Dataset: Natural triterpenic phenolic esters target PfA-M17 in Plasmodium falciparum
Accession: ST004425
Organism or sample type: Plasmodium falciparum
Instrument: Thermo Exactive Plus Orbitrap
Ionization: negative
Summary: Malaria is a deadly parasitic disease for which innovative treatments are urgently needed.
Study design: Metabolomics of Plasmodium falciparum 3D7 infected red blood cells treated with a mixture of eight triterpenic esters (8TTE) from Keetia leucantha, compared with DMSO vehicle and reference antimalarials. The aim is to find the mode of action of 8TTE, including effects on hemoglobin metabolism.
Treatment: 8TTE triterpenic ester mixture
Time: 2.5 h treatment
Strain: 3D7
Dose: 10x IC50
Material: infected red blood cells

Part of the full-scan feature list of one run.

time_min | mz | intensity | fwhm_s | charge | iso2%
20.61 | 331.239 | 5.7e5 | 6 | 1 | -
20.62 | 383.291 | 2.2e6 | 15 | 1 | -
20.62 | 262.180 | 1.5e6 | 5 | 1 | -
20.62 | 524.377 | 1.3e6 | 6 | 1 | -
20.62 | 403.236 | 1.0e6 | 7 | 1 | 32
20.62 | 476.384 | 1.0e6 | 6 | 1 | -
20.62 | 431.283 | 9.6e5 | 10 | - | -
20.62 | 368.263 | 5.7e5 | 7 | - | -
20.62 | 333.254 | 4.8e5 | 10 | - | -
20.63 | 389.257 | 2.7e6 | 6 | 1 | 30
20.63 | 449.301 | 1.7e6 | 6 | 1 | -
20.63 | 252.160 | 1.3e6 | 6 | 1 | -
20.63 | 498.426 | 4.7e5 | 22 | - | -
20.64 | 459.299 | 9.8e5 | 14 | 1 | 28
20.64 | 321.254 | 9.3e5 | 5 | - | -
20.64 | 447.359 | 6.8e5 | 7 | - | -
20.64 | 443.311 | 6.8e5 | 8 | - | -
20.65 | 361.262 | 3.0e6 | 5 | 1 | 35
20.65 | 348.254 | 2.6e6 | 6 | 1 | -
20.65 | 322.238 | 1.0e6 | 12 | - | -
20.65 | 389.290 | 9.0e5 | 10 | - | -
20.65 | 638.402 | 6.2e5 | 14 | 1 | -
20.65 | 279.163 | 4.8e5 | 4 | - | -
20.66 | 325.285 | 3.4e6 | 5 | 1 | -
20.66 | 269.223 | 2.8e6 | 9 | 1 | -
20.66 | 352.249 | 2.2e6 | 7 | 1 | -
20.66 | 388.225 | 1.1e6 | 5 | 1 | 32
20.66 | 440.301 | 6.6e5 | 5 | 1 | -
20.66 | 358.278 | 5.4e5 | 8 | - | -
20.68 | 445.306 | 1.0e6 | 11 | 1 | -
20.69 | 386.291 | 3.7e6 | 6 | 1 | -
20.69 | 440.320 | 7.7e5 | 14 | - | -
20.69 | 334.286 | 5.9e5 | 8 | - | -
20.69 | 406.236 | 5.3e5 | 6 | - | -
20.70 | 430.280 | 3.9e6 | 10 | - | -
20.70 | 413.337 | 1.5e6 | 9 | 1 | -
20.70 | 306.243 | 4.2e5 | 11 | - | -
20.71 | 264.196 | 1.6e6 | 7 | 1 | -
20.71 | 452.385 | 1.3e6 | 6 | 1 | -
20.72 | 311.168 | 1.4e6 | 8 | 1 | -
